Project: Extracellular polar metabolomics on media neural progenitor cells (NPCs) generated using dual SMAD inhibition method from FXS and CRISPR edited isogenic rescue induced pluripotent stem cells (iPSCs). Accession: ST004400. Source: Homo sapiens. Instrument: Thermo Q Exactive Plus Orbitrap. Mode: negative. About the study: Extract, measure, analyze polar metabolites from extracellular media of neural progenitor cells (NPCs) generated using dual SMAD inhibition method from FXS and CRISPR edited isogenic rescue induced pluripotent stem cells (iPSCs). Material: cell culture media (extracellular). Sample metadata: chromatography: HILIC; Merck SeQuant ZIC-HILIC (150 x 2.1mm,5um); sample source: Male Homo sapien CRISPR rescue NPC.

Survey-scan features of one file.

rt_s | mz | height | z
834 | 172.964 | 7.9e4 | -
834 | 139.003 | 6.6e4 | -
834 | 132.983 | 6.2e4 | -
834 | 140.964 | 6.2e4 | -
836 | 311.902 | 1.6e5 | -
836 | 134.017 | 5.9e4 | -
839 | 133.051 | 4.8e5 | -
839 | 74.992 | 4.1e5 | -
839 | 158.035 | 1.4e5 | -
839 | 94.976 | 1.2e5 | -
839 | 79.029 | 8.7e4 | -
839 | 117.045 | 8.2e4 | -
840 | 194.939 | 1.5e5 | -
840 | 132.019 | 1.3e5 | -
840 | 172.965 | 9.9e4 | -
840 | 177.041 | 9.0e4 | -
840 | 191.093 | 8.9e4 | -
840 | 158.071 | 8.9e4 | -
840 | 162.030 | 8.9e4 | -
840 | 312.172 | 8.7e4 | -
840 | 137.046 | 8.6e4 | -
840 | 151.061 | 8.5e4 | -
840 | 126.019 | 8.1e4 | -
840 | 170.046 | 7.8e4 | -
840 | 136.014 | 7.2e4 | -
840 | 217.073 | 7.2e4 | -
840 | 115.050 | 5.8e4 | -
841 | 133.050 | 6.1e5 | -
841 | 94.003 | 2.2e5 | -
841 | 147.030 | 1.7e5 | -
841 | 142.040 | 1.3e5 | -
841 | 169.051 | 1.2e5 | -
841 | 203.093 | 1.0e5 | -
841 | 199.073 | 9.8e4 | -
841 | 176.082 | 9.5e4 | -
841 | 172.051 | 9.1e4 | -
841 | 155.035 | 8.9e4 | -
841 | 213.078 | 8.7e4 | -
841 | 218.068 | 8.7e4 | -
841 | 212.057 | 7.9e4 | -
841 | 223.073 | 7.7e4 | -
841 | 182.046 | 7.4e4 | -
841 | 192.077 | 7.1e4 | -
841 | 220.084 | 6.8e4 | -
841 | 206.068 | 6.5e4 | -
841 | 137.071 | 6.5e4 | -
841 | 119.043 | 6.1e4 | -
841 | 72.008 | 6.1e4 | -
844 | 152.970 | 7.8e4 | -
844 | 134.052 | 6.2e4 | -
846 | 325.185 | 3.9e5 | -
846 | 134.959 | 1.1e5 | -
846 | 157.030 | 6.3e4 | -
849 | 265.148 | 1.5e5 | -
849 | 168.066 | 6.2e4 | -
852 | 76.003 | 1.0e5 | -
852 | 137.046 | 8.1e4 | -
852 | 163.049 | 6.3e4 | -
853 | 208.934 | 5.0e5 | -
853 | 209.934 | 6.0e4 | -
853 | 84.019 | 5.9e4 | -
853 | 184.937 | 5.8e4 | -
854 | 297.153 | 1.7e5 | -
856 | 172.949 | 1.1e5 | -
856 | 134.041 | 7.8e4 | -
856 | 181.050 | 6.4e4 | -
859 | 311.169 | 4.3e5 | -
859 | 288.909 | 1.2e5 | -
859 | 371.869 | 6.3e4 | -
860 | 339.200 | 1.7e5 | -
860 | 172.949 | 1.0e5 | -
860 | 109.941 | 7.1e4 | -
863 | 153.030 | 9.0e4 | -
863 | 118.003 | 7.3e4 | -
863 | 123.030 | 6.7e4 | -
863 | 176.082 | 6.0e4 | -
866 | 94.975 | 9.9e4 | -
866 | 134.041 | 6.6e4 | -
869 | 76.003 | 1.0e5 | -
870 | 179.034 | 6.8e4 | -
870 | 180.077 | 6.2e4 | -
870 | 152.034 | 5.9e4 | -
872 | 140.045 | 1.4e5 | -
872 | 94.976 | 1.2e5 | -
872 | 211.073 | 1.1e5 | -
872 | 115.029 | 6.5e4 | -
872 | 97.003 | 6.4e4 | -
872 | 126.030 | 6.1e4 | -
873 | 172.051 | 7.4e4 | -
873 | 212.057 | 6.7e4 | -
873 | 79.029 | 6.6e4 | -
873 | 181.050 | 6.0e4 | -
873 | 149.054 | 5.8e4 | -
875 | 154.050 | 6.6e4 | -
879 | 172.051 | 9.2e4 | -
879 | 142.040 | 8.6e4 | -
879 | 218.068 | 7.8e4 | -
879 | 153.066 | 6.0e4 | -
880 | 133.050 | 5.6e5 | 1
880 | 147.030 | 1.7e5 | -
